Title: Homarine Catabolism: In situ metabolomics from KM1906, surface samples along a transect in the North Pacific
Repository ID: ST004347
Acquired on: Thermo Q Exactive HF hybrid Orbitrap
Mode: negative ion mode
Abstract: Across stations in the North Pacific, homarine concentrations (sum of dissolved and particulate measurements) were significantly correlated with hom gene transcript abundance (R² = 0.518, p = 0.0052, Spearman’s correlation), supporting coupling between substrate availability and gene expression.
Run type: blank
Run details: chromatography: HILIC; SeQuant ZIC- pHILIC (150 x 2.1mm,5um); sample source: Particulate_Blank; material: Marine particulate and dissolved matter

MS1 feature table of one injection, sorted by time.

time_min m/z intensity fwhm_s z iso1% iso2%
16.63 74.024 7.5e4 76 - - -
16.63 124.027 5.1e4 10 - - -
16.63 63.961 4.8e4 19 - - -
16.64 134.894 1.5e5 13 - - -
16.64 316.890 7.6e4 16 - - -
16.64 94.029 5.0e4 8 - - -
16.66 91.029 3.3e5 21 - - -
16.66 196.903 1.8e5 19 - - -
16.66 82.040 1.3e5 5 - - -
16.66 138.066 8.9e4 10 - - -
16.66 177.077 7.2e4 15 - - -
16.66 96.056 3.9e4 4 - - -
16.67 120.056 2.3e5 8 - - -
16.67 114.933 2.1e5 23 - - -
16.67 171.067 1.4e5 10 - - -
16.67 212.235 1.4e5 30 - - -
16.67 147.067 9.4e4 6 - - -
16.67 212.241 8.6e4 12 - - -
16.67 125.035 6.8e4 12 - - -
16.67 118.932 5.0e4 5 - - -
16.69 215.083 5.5e4 5 - - -
16.69 134.984 4.9e4 10 - - -
16.70 273.883 1.3e5 22 - - -
16.70 80.011 6.9e4 52 - - -
16.70 194.930 5.5e4 15 - - -
16.70 311.169 4.4e4 8 - - -
16.72 162.967 7.9e4 16 - - -
16.72 325.185 6.5e4 25 - - -
16.73 192.911 1.7e5 25 - - -
16.73 118.926 1.4e5 23 - - -
16.73 158.016 5.3e4 11 - - -
16.73 174.940 4.9e4 7 - - -
16.75 206.952 7.3e4 22 - - -
16.75 310.898 4.8e4 12 - - -
16.76 182.957 5.4e4 9 - - -
16.78 146.024 6.1e4 16 - - -
16.78 116.949 5.7e4 27 - - -
16.78 274.880 5.1e4 9 - - -
16.79 105.045 2.4e5 5 - - -
16.79 112.936 1.2e5 18 - - -
16.79 129.055 9.7e4 26 - - -
16.79 258.921 6.7e4 13 - - -
16.79 142.962 6.0e4 75 - - -
16.81 257.947 5.4e4 5 - - -
16.81 187.958 5.1e4 6 - - -
16.82 141.965 6.9e4 41 - - -
16.82 258.944 5.8e4 20 - - -
16.85 94.992 6.9e4 9 - - -
16.85 255.923 4.8e4 10 - - -
16.87 256.424 5.4e4 8 - - -
16.87 72.992 5.2e4 23 - - -
16.88 174.954 5.9e4 45 - - -
16.88 129.030 4.7e4 9 - - -
16.90 186.933 6.0e4 8 - - -
16.90 256.922 5.9e4 7 - - -
16.90 195.947 5.6e4 9 - - -
16.91 137.035 5.5e4 22 - - -
16.91 71.013 4.8e4 12 - - -
16.96 123.981 3.8e4 5 - - -
16.96 102.055 3.7e4 7 - - -
16.97 172.006 4.5e4 8 - - -
16.99 258.921 7.0e4 10 - - -
16.99 185.010 4.6e4 7 - - -
17.00 61.001 1.8e5 3 - - -
17.02 180.957 7.8e4 15 - - -
17.02 255.923 6.7e4 10 - - -
17.02 134.985 4.8e4 13 - - -
17.03 174.974 8.6e4 89 - - -
17.03 186.933 5.4e4 7 - - -
17.03 72.008 4.7e4 5 - - -
17.05 311.398 6.8e4 10 - - -
17.06 173.977 8.2e4 38 - - -
17.06 230.967 6.7e4 49 - - -
17.06 257.948 6.6e4 20 - - -
17.08 65.997 1.6e5 6 - - -
17.08 212.132 1.3e5 34 - - -
17.08 123.055 1.2e5 14 - - -
17.08 138.066 1.0e5 9 - - -
17.08 108.019 1.0e5 11 - - -
17.08 66.009 9.0e4 7 - - -
17.08 112.998 8.5e4 28 - - -
17.08 124.050 8.4e4 14 - - -
17.08 337.906 8.0e4 36 - - -
17.08 111.055 8.0e4 12 - - -
17.08 99.019 7.9e4 22 - - -
17.09 68.013 2.5e5 7 - - -
17.09 148.051 2.2e5 13 - - -
17.09 92.024 2.0e5 11 - - -
17.09 82.029 1.9e5 7 - - -
17.09 134.035 1.5e5 11 - - -
17.09 187.958 7.8e4 14 - - -
17.09 283.630 6.0e4 43 - - -
17.09 61.116 4.0e4 7 - - -
17.11 212.017 1.1e5 88 - - -
17.11 96.008 9.3e4 53 - - -
17.11 174.954 7.7e4 44 - - -
17.11 227.057 7.4e4 5 - - -
17.13 94.029 4.0e4 5 - - -
17.14 121.051 2.5e5 14 - - -
17.14 118.040 2.0e5 7 - - -
17.14 131.035 1.8e5 8 - - -
17.14 61.017 1.6e5 41 - - -
17.14 220.944 1.3e5 53 - - -
17.14 133.051 1.2e5 21 - - -
17.14 90.009 1.2e5 18 - - -
17.14 227.047 9.7e4 53 - - -
17.14 116.949 7.9e4 54 - - -
17.14 162.066 7.7e4 33 - - -
17.14 114.019 6.5e4 24 - - -
17.16 192.911 7.1e4 14 - - -
17.16 212.240 6.4e4 22 - - -
17.16 196.976 5.9e4 6 - - -
17.16 196.903 5.1e4 10 - - -
17.17 136.051 2.1e5 14 - - -
17.17 163.062 2.0e5 9 - - -
17.17 105.045 1.7e5 12 - - -
17.17 157.051 1.6e5 10 - - -
17.17 130.040 1.5e5 14 - - -
17.17 150.066 1.2e5 15 - - -
17.17 186.078 9.3e4 11 - - -
17.17 97.958 6.9e4 8 - - -
17.17 147.067 6.9e4 12 - - -
17.17 160.051 6.1e4 5 - - -
17.17 123.979 4.7e4 5 - - -
17.19 145.051 2.8e5 9 - - -
17.19 171.067 1.5e5 24 - - -
17.19 107.024 1.3e5 5 - - -
17.19 177.077 1.0e5 14 - - -
17.19 95.024 1.0e5 18 - - -
17.19 136.978 7.9e4 41 - - -
17.19 71.013 6.6e4 25 - - -
17.19 121.040 6.6e4 19 - - -
17.19 238.949 5.8e4 8 - - -
17.19 256.423 4.4e4 5 - - -
17.22 212.018 1.2e5 11 - - -
17.22 311.897 7.0e4 9 - - -
17.22 125.899 6.7e4 14 - - -
17.22 129.030 4.7e4 13 - - -
17.23 63.961 5.4e4 28 - - -
17.25 212.016 1.1e5 23 - - -
17.26 139.937 6.8e4 15 - - -
17.26 118.926 4.4e4 9 - - -
17.26 172.007 4.0e4 5 - - -
17.28 212.876 1.2e5 34 - - -
17.28 195.947 8.6e4 6 - - -
17.28 61.036 4.8e4 8 - - -
17.29 227.057 7.8e4 27 - - -
17.29 227.202 7.4e4 17 - - -
17.29 186.933 7.0e4 14 - - -
17.31 212.132 1.2e5 42 - - -
17.31 135.035 7.5e4 42 - - -
17.31 114.935 6.4e4 16 - - -
17.31 98.966 6.3e4 15 - - -
17.32 232.924 9.8e4 88 - - -
17.32 99.925 5.0e4 12 - - -
17.34 206.163 6.5e4 10 - - -
17.34 194.970 4.6e4 8 - - -
17.35 206.952 5.4e4 14 - - -
17.35 157.000 4.3e4 9 - - -
17.37 101.060 1.8e5 5 - - -
17.37 173.977 7.0e4 19 - - -
17.38 124.024 4.6e4 13 - - -
17.38 123.979 4.2e4 9 - - -
17.40 65.013 2.6e5 5 - - -
17.40 66.008 1.5e5 5 - - -
17.40 65.997 1.2e5 5 - - -
17.40 175.062 9.9e4 15 - - -
17.40 111.055 9.7e4 13 - - -
17.40 121.040 9.4e4 10 - - -
17.40 138.066 7.1e4 12 - - -
17.40 186.078 6.2e4 17 - - -
17.40 157.086 4.9e4 10 - - -
17.41 212.235 1.4e5 8 - - -
17.41 288.958 7.3e4 20 - - -
17.41 237.124 4.8e4 5 - - -
17.41 124.046 3.1e4 5 - - -
17.43 61.017 3.5e5 5 - - -
17.43 98.964 5.5e4 25 - - -
17.43 111.936 3.9e4 6 - - -
17.43 173.082 3.7e4 8 - - -
17.44 76.997 8.0e4 10 - - -
17.44 172.062 7.3e4 7 - - -
17.44 221.943 5.9e4 12 - - -
17.46 189.077 8.8e4 11 - - -
17.46 124.051 7.9e4 15 - - -
17.46 147.067 7.5e4 12 - - -
17.46 195.947 7.5e4 8 - - -
17.46 80.011 7.1e4 25 - - -
17.46 230.967 4.7e4 9 - - -
17.46 255.424 4.0e4 7 - - -
17.46 253.924 3.9e4 7 - - -
17.47 118.040 9.9e4 10 - - -
17.47 192.976 4.3e4 5 - - -
17.47 92.959 4.1e4 11 - - -
17.49 177.077 7.0e4 9 - - -
17.49 198.078 5.7e4 9 - - -
17.49 325.184 5.5e4 20 - - -
17.49 137.035 5.4e4 9 - - -
17.49 249.970 5.1e4 7 - - -
17.50 107.043 8.6e4 14 - - -
17.50 143.070 6.3e4 60 - - -
17.50 128.034 5.2e4 7 - - -
17.50 144.056 3.9e4 6 - - -
17.52 255.923 7.5e4 14 - - -
17.52 114.019 6.3e4 4 - - -
17.53 108.019 8.0e4 11 - - -
17.55 141.965 5.9e4 13 - - -
17.56 185.154 3.6e4 5 - - -
17.58 61.115 1.1e5 24 - - -
17.58 283.630 5.9e4 48 - - -
17.58 257.948 5.7e4 9 - - -
17.59 157.086 5.4e4 4 - - -
17.61 186.933 6.4e4 16 - - -
17.61 135.035 4.9e4 5 - - -
17.61 114.935 4.5e4 5 - - -
17.64 61.017 2.4e5 8 - - -
17.65 91.029 3.7e5 5 - - -
17.65 68.013 3.6e5 11 - - -
17.65 92.024 3.0e5 4 - - -
17.65 65.013 2.7e5 4 - - -
17.65 136.051 2.4e5 12 - - -
17.65 163.062 2.2e5 15 - - -
17.65 122.035 2.2e5 12 - - -
17.65 82.029 2.1e5 5 - - -
17.65 105.045 1.8e5 12 - - -
17.65 82.040 1.8e5 12 - - -
17.65 108.019 1.4e5 5 - - -
17.65 110.035 1.3e5 10 - - -
17.65 129.030 4.2e4 5 - - -
17.67 118.941 3.7e5 5 - - -
17.67 145.051 3.2e5 5 - - -
17.67 134.035 1.8e5 5 - - -
17.67 93.008 1.0e5 7 - - -
17.67 147.067 9.0e4 9 - - -
17.67 97.040 7.7e4 15 - - -
17.67 311.897 6.5e4 25 - - -
17.67 310.898 6.4e4 17 - - -
17.67 215.083 5.0e4 7 - - -
17.68 211.912 1.8e5 13 - - -
17.71 182.957 5.1e4 23 - - -
17.71 114.934 5.1e4 8 - - -
17.73 212.018 1.1e5 18 - - -
17.73 253.924 5.0e4 5 - - -
17.74 157.000 4.1e4 5 - - -
17.76 121.051 2.3e5 6 - - -
17.76 123.055 2.1e5 4 - - -
17.76 148.051 1.9e5 13 - - -
17.76 66.009 1.9e5 7 - - -
17.76 150.066 1.9e5 5 - - -
17.76 120.056 1.9e5 6 - - -
17.76 81.045 1.9e5 5 - - -
17.76 95.024 1.8e5 7 - - -
17.76 107.024 1.6e5 5 - - -
17.76 162.066 1.3e5 6 - - -
17.76 137.035 8.6e4 19 - - -
17.76 146.024 6.2e4 15 - - -
17.76 195.947 5.7e4 7 - - -
17.76 111.936 4.1e4 10 - - -
17.77 187.958 6.0e4 5 - - -
17.79 140.965 3.6e5 228 - - -
17.79 61.017 2.3e5 5 - - -
17.79 114.934 6.8e4 24 - - -
17.79 105.935 5.8e4 6 - - -
17.79 87.019 4.2e4 19 - - -
17.82 139.930 1.4e5 12 - - -
17.82 139.432 1.0e5 17 - - -
17.82 255.902 5.9e4 8 - - -
17.82 124.022 5.1e4 18 - - -
17.84 318.852 1.2e5 20 - - -
17.84 198.905 9.4e4 16 - - -
17.84 63.961 6.4e4 23 - - -
17.85 260.861 3.1e5 14 - - -
17.85 167.927 1.0e5 11 - - -
17.85 196.922 8.8e4 16 - - -
17.87 171.067 1.4e5 14 - - -
17.88 134.985 6.6e4 14 - - -
17.88 128.034 6.2e4 9 - - -
17.88 134.987 5.2e4 4 - - -
17.90 300.854 9.6e4 14 - - -
17.90 148.112 9.3e4 25 - - -
17.90 135.035 5.9e4 35 - - -
17.91 61.001 2.0e5 15 - - -
17.91 278.872 1.4e5 15 - - -
17.93 93.033 2.0e5 17 - - -
17.93 240.896 1.2e5 16 - - -
17.93 212.018 1.0e5 9 - - -
17.93 311.169 5.7e4 9 - - -
17.93 157.997 4.2e4 7 - - -
17.94 131.035 1.7e5 20 - - -
17.94 93.008 1.0e5 37 - - -
17.94 260.874 9.9e4 20 - - -
17.94 90.009 9.2e4 16 - - -
17.94 165.018 8.1e4 121 - - -
17.94 189.078 7.7e4 14 - - -
17.94 173.046 5.7e4 8 - - -
17.94 150.030 4.2e4 7 - - -
17.96 98.965 6.7e4 24 - - -
17.96 227.043 6.1e4 5 - - -
17.96 61.036 5.8e4 13 - - -
17.96 165.040 3.8e4 8 - - -
17.97 147.067 9.7e4 9 - - -
17.97 230.967 8.4e4 11 - - -
17.97 144.056 5.0e4 8 - - -
17.99 194.970 5.8e4 18 - - -
18.03 72.992 7.3e4 10 - - -
18.03 158.016 5.8e4 18 - - -
18.03 80.011 5.8e4 15 - - -
18.03 72.008 4.2e4 6 - - -
18.06 122.035 1.6e5 11 - - -
18.06 212.132 1.2e5 30 - - -
18.06 212.016 1.2e5 32 - - -
18.06 133.051 9.7e4 9 - - -
18.06 142.962 7.2e4 13 - - -
18.06 61.027 6.0e4 10 - - -
18.06 325.184 5.8e4 10 - - -
18.08 220.944 9.2e4 36 - - -
18.08 138.092 8.8e4 30 - - -
18.08 174.974 6.9e4 49 - - -
18.08 157.000 4.2e4 6 - - -
18.09 145.051 2.6e5 8 - - -
18.09 148.051 1.8e5 9 - - -
18.09 157.051 1.4e5 12 - - -
18.09 173.977 8.8e4 49 - - -
18.09 206.952 6.7e4 22 - - -
18.09 223.093 5.9e4 15 - - -
18.09 180.958 5.4e4 14 - - -
18.11 311.897 8.6e4 19 - - -
18.11 253.924 4.4e4 10 - - -
18.15 311.169 5.1e4 10 - - -
18.15 182.957 5.0e4 15 - - -
18.17 95.975 6.5e4 6 - - -
18.17 71.013 5.5e4 24 - - -
18.17 63.961 5.0e4 14 - - -
18.18 227.057 7.9e4 83 - - -
18.20 255.923 8.7e4 7 - - -
18.20 185.010 6.9e4 8 - - -
18.20 235.121 4.0e4 10 - - -
18.21 250.963 5.6e4 14 - - -
18.23 136.978 6.2e4 27 - - -
18.23 87.019 4.6e4 14 - - -
18.24 145.051 2.6e5 5 - - -
18.24 189.077 9.4e4 8 - - -
18.24 114.019 9.0e4 42 - - -
18.24 74.024 8.7e4 40 - - -
18.24 221.943 6.7e4 14 - - -
18.26 174.954 6.9e4 28 - - -
18.27 61.017 3.0e5 7 - - -
18.30 195.947 7.3e4 10 - - -
18.33 227.040 7.0e4 15 - - -
18.33 157.086 5.2e4 18 - - -
18.33 311.398 3.7e4 5 - - -
18.35 212.018 1.1e5 20 - - -
18.35 123.967 3.7e4 13 - - -
18.36 134.985 6.0e4 19 - - -
18.36 146.024 5.8e4 36 - - -
18.36 61.036 4.3e4 22 - - -
18.38 90.009 8.2e4 10 - - -
18.38 156.999 3.5e4 10 - - -
18.39 159.067 7.5e4 5 - - -
18.39 253.924 6.9e4 20 - - -
18.39 194.969 4.4e4 5 - - -
18.41 95.975 5.1e4 17 - - -
18.42 80.011 5.9e4 20 - - -
18.44 172.007 5.3e4 4 - - -
18.45 129.030 5.7e4 14 - - -
18.47 174.954 6.6e4 34 - - -
18.47 230.967 4.7e4 11 - - -
18.50 156.000 1.9e5 16 - - -
18.50 212.132 1.3e5 15 - - -
18.50 94.029 4.9e4 7 - - -
18.52 141.965 6.4e4 40 - - -
18.53 116.949 6.5e4 18 - - -
18.53 258.921 5.6e4 21 - - -
18.53 93.019 4.9e4 10 - - -
18.53 171.102 4.3e4 5 - - -
18.55 136.948 4.5e4 14 - - -
18.55 174.940 4.2e4 5 - - -
18.56 212.017 1.3e5 59 - - -
18.56 238.949 6.5e4 11 - - -
18.56 257.947 4.8e4 30 - - -
18.56 192.976 4.0e4 7 - - -
18.56 125.899 3.8e4 9 - - -
18.58 124.011 4.0e4 15 - - -
18.59 143.070 5.8e4 6 - - -
18.59 194.970 4.9e4 6 - - -
18.61 112.998 8.1e4 44 - - -
18.61 318.858 7.5e4 20 - - -
18.61 221.943 6.2e4 15 - - -
18.61 157.000 5.6e4 9 - - -
18.61 182.957 5.3e4 17 - - -
18.62 115.075 3.6e5 160 - - -
18.62 158.016 5.9e4 30 - - -
18.64 178.915 1.4e5 14 - - -
18.64 115.003 8.1e4 21 - - -
18.64 160.051 4.5e4 9 - - -
18.65 101.060 2.4e5 274 - - -
18.65 141.000 2.1e5 13 - - -
18.65 115.039 1.7e5 263 - - -
18.65 139.937 1.1e5 47 - - -
18.67 93.033 2.6e5 65 - - -
